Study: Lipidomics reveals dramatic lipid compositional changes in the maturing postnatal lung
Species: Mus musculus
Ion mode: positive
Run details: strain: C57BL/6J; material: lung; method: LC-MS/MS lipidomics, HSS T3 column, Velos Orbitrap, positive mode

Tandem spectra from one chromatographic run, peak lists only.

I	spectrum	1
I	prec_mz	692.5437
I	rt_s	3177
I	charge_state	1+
m/z I(rel)
124.9989 60
184.0718 999
185.0753 248
186.0761 105

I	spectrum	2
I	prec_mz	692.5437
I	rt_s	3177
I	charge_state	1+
m/z I(rel)
184.0089 999
184.9668 268
185.9624 111
451.3609 39
452.3254 35
551.6147 92

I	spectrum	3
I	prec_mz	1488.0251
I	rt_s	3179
m/z I(rel)
599.4323 68
679.6388 29
705.6564 37
706.5880 900
720.5153 77
730.5818 157
732.5892 99
740.4923 57
744.6243 54
748.6165 44
755.7487 26
758.6595 271
768.0344 51
768.6884 119
772.7343 56
782.6451 999
783.6776 25
784.7765 44
796.6373 177
889.8491 46
965.7111 102
1429.1375 69

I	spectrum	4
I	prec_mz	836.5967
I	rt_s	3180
m/z I(rel)
183.9705 824
184.9953 215
185.9924 81
651.5361 999
652.4732 33
738.5996 23
818.5658 41

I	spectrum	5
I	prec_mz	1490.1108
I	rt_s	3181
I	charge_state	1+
m/z I(rel)
706.6332 42
732.5999 987
746.7125 128
758.6034 999
759.6886 28
772.5884 166
784.6399 44
915.5900 45
941.6838 44
1431.1832 47

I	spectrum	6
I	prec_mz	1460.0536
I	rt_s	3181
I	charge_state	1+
m/z I(rel)
302.1135 187
651.4539 82
676.6868 59
678.5956 196
702.4761 999
720.8165 66
722.7576 132
728.5719 214
754.6865 299
758.5828 578
769.5385 90
773.1166 179
782.5109 89
799.6243 205
826.3379 77
835.6241 58
937.8580 205
938.8287 274
941.6044 189
1291.9133 164
1334.8237 189
1355.0579 160

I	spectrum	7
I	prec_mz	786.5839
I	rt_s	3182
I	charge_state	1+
m/z I(rel)
184.0267 999
185.0291 258
186.0293 102
645.4930 38
743.5045 40

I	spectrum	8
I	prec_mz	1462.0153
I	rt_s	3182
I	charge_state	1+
m/z I(rel)
364.2512 133
600.4318 149
678.5657 113
686.7475 226
703.5939 145
704.7808 451
707.7319 73
720.6244 200
730.5262 292
740.5443 247
756.6042 182
758.5879 999
759.5626 320
772.6980 155
774.6186 80
782.7473 156
784.5400 141
844.9327 134
941.6514 797
942.8278 396
1321.0116 328
1402.9819 245

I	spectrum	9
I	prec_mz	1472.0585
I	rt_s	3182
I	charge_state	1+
m/z I(rel)
690.5563 871
691.5605 207
692.5440 153
704.6693 119
705.6593 70
706.6923 21
716.5377 21
720.5435 50
742.7066 21
754.6283 44
758.6431 34
782.5562 164
783.5827 269
784.6621 999
785.6545 27
796.7388 29
797.7487 48
798.6772 219
873.6469 49
965.8129 27
967.6520 90
1415.1246 21

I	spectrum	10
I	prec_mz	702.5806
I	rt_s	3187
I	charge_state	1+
m/z I(rel)
155.1533 22
184.0718 553
190.1611 22
256.2616 142
266.2821 135
284.2924 292
295.3188 21
302.3040 92
504.5070 74
522.5198 999
554.0890 23
574.8790 22
645.1230 22
684.1869 25

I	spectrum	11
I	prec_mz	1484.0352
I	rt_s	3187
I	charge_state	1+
m/z I(rel)
599.5866 326
600.5159 205
601.5908 999
602.5476 313
604.3270 233
676.5547 630
720.7411 424
740.4985 821
741.5635 459
742.5161 332
743.5043 471
744.5438 358
758.5402 208
759.5906 263
760.6904 402
794.7980 191
808.6262 648
810.9202 288
882.8342 285
908.6493 182
1086.4751 199
1466.0532 326

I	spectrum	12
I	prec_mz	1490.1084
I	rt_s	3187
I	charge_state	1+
m/z I(rel)
98.9836 23
124.9988 107
184.0717 999
185.0753 126
186.0763 27

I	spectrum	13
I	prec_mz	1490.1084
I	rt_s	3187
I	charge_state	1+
m/z I(rel)
706.6370 47
707.6061 68
708.4602 41
732.5972 353
733.5818 807
734.6272 403
746.6750 50
747.7202 144
748.6400 58
758.5980 488
759.5864 999
760.6425 509
772.6023 87
773.5996 89
774.6190 80
784.6713 80
785.6235 118
786.5962 63
916.6223 65
941.7242 46
942.8650 45
1433.1720 82

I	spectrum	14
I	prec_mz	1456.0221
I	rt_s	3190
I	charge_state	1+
m/z I(rel)
575.5989 656
599.5730 360
690.7713 317
697.6273 180
716.5907 659
720.4310 244
721.5510 691
722.6433 915
724.7231 567
732.7288 299
733.6083 341
734.5791 618
735.5736 482
736.5654 521
737.4893 307
740.5630 767
766.4891 999
767.6229 191
780.5594 192
916.8250 150
918.6456 188
1396.7241 245

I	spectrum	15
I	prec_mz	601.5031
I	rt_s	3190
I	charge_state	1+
m/z I(rel)
203.2280 29
204.1311 34
269.1863 43
270.1920 71
271.1617 32
313.2596 570
314.2617 999
315.2268 577
315.8321 26
344.2449 21

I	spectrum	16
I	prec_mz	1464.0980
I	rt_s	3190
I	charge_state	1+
m/z I(rel)
706.5167 637
707.5626 766
720.5396 130
721.6475 117
732.5504 521
733.5829 571
746.6580 27
747.6087 47
758.5843 872
759.5722 999
772.6461 100
773.6479 154
774.5735 23
889.6331 40
890.6908 35
915.9226 25
916.6130 22
941.7347 66
942.6515 76
1406.0770 110

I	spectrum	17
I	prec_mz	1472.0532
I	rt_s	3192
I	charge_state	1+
m/z I(rel)
690.5737 724
691.3119 30
704.7087 91
732.6095 21
775.7294 21
782.6730 999
796.6521 133
873.6735 56
965.4047 51
1413.0007 44

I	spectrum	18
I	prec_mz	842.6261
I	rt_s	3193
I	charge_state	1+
m/z I(rel)
184.0043 187
655.5709 89
656.6176 144
657.5719 999
701.6079 26
783.4298 28
784.5968 29
824.5548 41

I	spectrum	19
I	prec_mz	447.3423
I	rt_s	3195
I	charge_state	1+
m/z I(rel)
83.0211 27
85.0958 165
99.0327 177
141.0516 639
148.9851 48
289.0266 999
307.1127 312
430.9731 56

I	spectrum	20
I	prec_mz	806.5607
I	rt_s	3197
m/z I(rel)
184.0164 511
623.5568 181
746.5746 41
747.5319 999
748.4806 41

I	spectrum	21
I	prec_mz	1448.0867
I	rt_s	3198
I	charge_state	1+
m/z I(rel)
690.5518 836
691.3161 46
704.5701 120
758.5681 999
759.5173 20
772.6202 161
873.5482 50
941.6418 67
1389.1189 49

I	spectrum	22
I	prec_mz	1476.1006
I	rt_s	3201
m/z I(rel)
690.5284 426
691.5681 838
692.5826 409
704.5253 44
705.5594 61
706.5798 79
783.9866 27
784.6089 542
785.5666 999
786.5839 635
787.5648 24
798.6227 66
799.5757 106
800.6809 120
874.6837 36
875.6627 24
967.7347 53
968.7366 101
969.7878 55
1417.0895 78

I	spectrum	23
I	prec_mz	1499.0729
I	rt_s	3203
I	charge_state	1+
m/z I(rel)
480.4216 22
690.6205 480
691.5471 350
692.9054 41
704.7213 90
705.5420 30
747.6386 36
792.4893 28
796.7305 25
807.7122 24
808.5752 747
809.6677 999
822.7257 115
823.6764 102
873.7578 36
874.6432 61
991.7095 73
992.6445 64
1358.0208 26
1440.0057 90

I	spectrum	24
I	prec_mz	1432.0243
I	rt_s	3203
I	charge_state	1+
m/z I(rel)
306.3588 107
454.1971 22
575.5266 999
576.2537 61
576.8621 26
700.7711 31
716.5500 490
742.6771 37
756.4980 66
869.5701 28
883.6376 27
908.6014 55

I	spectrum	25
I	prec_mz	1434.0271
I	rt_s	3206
m/z I(rel)
568.4316 90
575.6044 412
576.5479 999
650.5552 159
676.6200 94
690.6517 91
693.1636 106
702.6376 149
716.4913 579
717.5758 747
718.5052 136
720.9479 108
732.6148 184
742.5779 86
743.7478 57
784.6226 80
832.7880 106
873.7688 105
910.8707 110
914.8098 61
950.0160 64
1280.0802 60

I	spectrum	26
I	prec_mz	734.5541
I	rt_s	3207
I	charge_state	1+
m/z I(rel)
184.0077 999
184.9809 214
185.9762 103

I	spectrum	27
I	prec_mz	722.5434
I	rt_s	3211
m/z I(rel)
184.0719 999
185.0754 260
186.0762 118
359.2560 58
361.2715 25
362.2424 23
722.5463 23

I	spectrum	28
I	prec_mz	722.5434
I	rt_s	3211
m/z I(rel)
184.0148 736
185.0277 278
186.1094 99
359.3395 350
361.3769 79
362.2334 573
363.1295 25
364.2930 999
365.2804 27
581.5906 36
704.6063 195

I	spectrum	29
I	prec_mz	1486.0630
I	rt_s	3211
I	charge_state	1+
m/z I(rel)
597.4684 174
625.6798 410
678.7057 518
690.6554 999
702.3829 299
703.5576 205
704.5951 191
720.5955 260
728.6756 402
746.6248 238
754.7843 465
766.7462 440
768.6041 372
780.6414 402
782.7905 274
793.7129 190
794.6477 435
796.6012 233
808.6771 597
810.7147 579
966.8500 374
1229.9575 184

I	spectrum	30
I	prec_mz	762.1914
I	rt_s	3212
m/z I(rel)
120.9653 24
164.0070 42
184.0718 999
185.0754 228
186.0761 209
187.0789 37
599.5007 25
621.4808 104
719.4581 36

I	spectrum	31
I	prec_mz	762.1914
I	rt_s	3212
m/z I(rel)
184.0354 999
185.0518 333
186.0379 204
187.0173 52
355.0973 65
356.1047 34
357.1599 37
371.1293 79
372.1478 48
373.1309 98
377.3458 21
445.1002 33
446.2666 29
447.1750 47
577.5518 40
621.5416 400
639.7015 23
702.5823 32
719.5371 213
744.6470 99

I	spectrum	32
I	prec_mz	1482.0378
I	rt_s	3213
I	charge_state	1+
m/z I(rel)
339.3947 71
575.4973 924
624.5905 101
625.5560 999
690.4321 111
691.7664 607
692.6239 560
705.4334 254
706.6462 91
716.5647 444
721.4421 109
723.7166 272
748.7247 219
766.6478 769
790.6443 889
791.5991 598
792.7397 359
804.7472 226
815.5192 77
916.5530 117
1341.4227 54
1423.0205 146

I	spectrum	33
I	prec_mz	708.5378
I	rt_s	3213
m/z I(rel)
184.0718 999
185.0753 257
186.0762 116
708.5372 30

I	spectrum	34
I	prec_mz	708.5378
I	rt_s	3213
m/z I(rel)
184.0034 999
185.0025 278
185.9949 133

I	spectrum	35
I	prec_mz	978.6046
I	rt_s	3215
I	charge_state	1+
m/z I(rel)
239.1234 36
340.2495 44
371.9695 44
433.4759 50
523.5664 65
639.2967 51
660.9088 129
666.5289 123
754.9438 44
780.3307 73
783.6370 251
784.6864 999
811.6334 110
837.8121 195
850.3785 191
880.6270 151
920.6877 41
934.7368 39
937.7089 81
942.8638 79
946.5492 137
960.4423 347

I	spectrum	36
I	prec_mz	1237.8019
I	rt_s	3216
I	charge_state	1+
m/z I(rel)
265.3205 72
494.3973 198
506.3774 86
587.7669 64
604.8312 111
606.7803 58
663.4352 74
688.8593 45
714.3110 75
732.8872 192
746.6211 96
758.7976 111
767.8280 56
785.6965 161
892.5105 100
896.7252 42
928.5931 70
929.4751 74
930.7926 999
939.7423 50
1096.2794 131
1178.9408 112

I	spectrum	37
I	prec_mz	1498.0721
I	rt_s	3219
m/z I(rel)
690.6550 426
692.6406 147
706.5945 397
707.5115 358
708.4926 348
716.5543 92
720.6176 60
721.7150 84
732.5636 49
747.5922 48
766.7277 55
790.7252 345
791.5353 664
792.6134 722
805.8445 176
806.6733 228
807.7894 108
808.5980 999
822.5408 82
891.6299 50
975.7133 53
1439.0361 190

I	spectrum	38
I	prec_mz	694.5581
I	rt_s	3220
m/z I(rel)
124.9991 36
184.0721 999
185.0756 270
186.0763 123

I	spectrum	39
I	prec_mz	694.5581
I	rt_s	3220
m/z I(rel)
184.0214 999
184.9973 319
185.9826 121

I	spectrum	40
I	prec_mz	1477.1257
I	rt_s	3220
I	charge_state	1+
m/z I(rel)
692.5989 716
693.5762 884
694.6337 548
706.5565 112
707.5386 114
720.6509 538
732.6072 999
734.6704 52
746.5781 831
758.6693 598
760.7513 141
772.5425 84
784.6824 498
785.6014 765
786.7054 548
798.7191 56
799.7913 144
800.6934 121
967.5934 72
968.6650 144
969.6954 89
1419.0889 225

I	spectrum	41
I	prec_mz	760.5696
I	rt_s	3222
m/z I(rel)
184.0437 999
185.0309 276
186.0597 115

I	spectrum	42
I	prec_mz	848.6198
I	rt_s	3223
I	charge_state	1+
m/z I(rel)
184.0701 585
198.0928 103
562.9225 69
564.2712 97
566.2709 97
594.2910 70
625.4545 156
648.6578 85
663.6210 95
690.4728 76
692.5409 61
701.5255 52
707.5187 79
725.0507 53
771.7899 51
772.5304 52
778.4867 59
788.4277 999
789.6371 279
790.6431 96
830.6935 531
831.7312 68

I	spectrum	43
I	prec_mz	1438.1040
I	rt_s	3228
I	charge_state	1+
m/z I(rel)
691.7697 38
692.5944 999
706.5461 169
732.5815 61
746.5699 674
747.5487 32
760.5543 146
875.6606 42
929.6396 94
1379.0796 53

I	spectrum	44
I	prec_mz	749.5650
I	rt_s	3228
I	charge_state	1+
m/z I(rel)
124.9988 39
184.0718 999
185.0753 301
186.0761 235
187.0793 25

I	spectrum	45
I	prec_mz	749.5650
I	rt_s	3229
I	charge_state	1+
m/z I(rel)
184.0280 999
185.0398 442
186.0536 281
187.0627 47
266.3069 55
359.3620 44
360.3626 29
361.3559 82
362.2451 134
363.3265 35
364.2867 993
365.2913 734
385.3138 266
386.3233 350
388.2733 395
389.2835 374
390.3300 134
391.3514 114
608.4792 188
624.6492 28
625.5443 69
731.4773 422

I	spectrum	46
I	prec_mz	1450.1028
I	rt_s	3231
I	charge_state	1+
m/z I(rel)
692.5779 959
693.5800 999
705.5449 25
706.6697 100
707.6076 99
717.6095 22
734.6754 26
746.6393 26
758.5811 693
759.5668 936
760.3364 54
772.6880 142
773.6054 135
774.4562 20
844.1782 28
875.6088 28
876.7065 22
882.6724 21
941.7642 97
942.6892 127
1392.1202 91

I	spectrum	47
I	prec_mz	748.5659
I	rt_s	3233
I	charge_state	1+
m/z I(rel)
124.9989 76
184.0718 999
185.0754 235
186.0760 102

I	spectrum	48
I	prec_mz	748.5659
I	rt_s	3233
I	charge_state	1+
m/z I(rel)
184.0012 999
185.0170 301
185.9991 118
361.3738 23
362.3041 33
364.2227 415
385.2486 165
388.2680 113
390.2631 38
624.4727 67
730.5048 134

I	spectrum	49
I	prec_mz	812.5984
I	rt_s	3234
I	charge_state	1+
m/z I(rel)
183.9968 999
184.9997 192
186.0149 65
605.5580 21
627.5686 41
671.5944 21
725.6777 27
753.4692 492
794.6117 139

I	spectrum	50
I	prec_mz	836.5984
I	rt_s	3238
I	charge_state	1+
m/z I(rel)
184.0116 999
184.9888 232
185.9846 90
651.5226 296

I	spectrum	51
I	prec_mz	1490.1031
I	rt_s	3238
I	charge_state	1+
m/z I(rel)
705.6135 24
706.5737 773
707.4567 24
720.6650 123
732.6448 124
758.5767 131
772.6790 25
784.6143 999
785.4624 60
797.5758 21
798.6018 184
889.6075 45
967.7363 87
1431.0525 61

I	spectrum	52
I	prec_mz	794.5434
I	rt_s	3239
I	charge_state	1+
m/z I(rel)
184.0140 838
185.0264 172
186.0286 47
625.6373 25
651.6289 73
652.5704 107
653.5507 999

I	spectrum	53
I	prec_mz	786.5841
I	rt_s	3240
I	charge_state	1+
m/z I(rel)
184.0801 999
185.1843 245
186.1016 139
461.2349 59
528.3199 38
529.4221 27

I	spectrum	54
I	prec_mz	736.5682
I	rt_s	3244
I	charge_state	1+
m/z I(rel)
124.9990 32
184.0719 999
185.0754 241
186.0762 106

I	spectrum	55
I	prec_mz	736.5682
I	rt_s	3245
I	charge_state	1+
m/z I(rel)
184.0141 999
184.9895 283
186.0012 125

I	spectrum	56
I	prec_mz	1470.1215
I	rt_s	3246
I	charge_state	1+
m/z I(rel)
734.6083 546
735.6067 999
736.5800 543
748.6060 84
749.6042 145
750.6323 69
917.6084 21
918.6792 63
919.6526 44
1411.1230 55

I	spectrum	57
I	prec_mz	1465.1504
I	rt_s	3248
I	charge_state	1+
m/z I(rel)
713.6458 33
731.5976 582
734.5516 778
745.6636 40
748.5875 84
917.5979 999
918.2297 34

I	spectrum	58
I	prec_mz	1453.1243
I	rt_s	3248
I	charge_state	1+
m/z I(rel)
716.7751 25
717.6998 50
718.6156 981
719.6213 999
732.6202 117
733.6960 129
734.6223 632
735.6061 653
736.5756 82
748.6093 151
749.6912 140
901.7585 34
902.6526 47
917.6416 72
918.7617 108
1394.0988 70

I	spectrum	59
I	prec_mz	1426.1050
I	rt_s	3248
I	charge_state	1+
m/z I(rel)
692.5432 999
693.5531 25
706.5830 126
734.5714 687
735.5849 20
748.6119 141
875.6853 39
917.7070 103
1367.1095 66

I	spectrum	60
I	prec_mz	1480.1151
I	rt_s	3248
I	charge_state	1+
m/z I(rel)
734.5837 999
735.5880 935
736.4202 37
745.4402 24
746.5928 959
747.5810 859
748.6159 142
749.7220 133
760.7416 159
761.7158 128
819.7085 26
832.5291 22
917.7174 51
918.8278 52
929.4965 79
930.6824 77
1113.0037 38
1113.9054 97
1421.5448 26
1422.2191 95
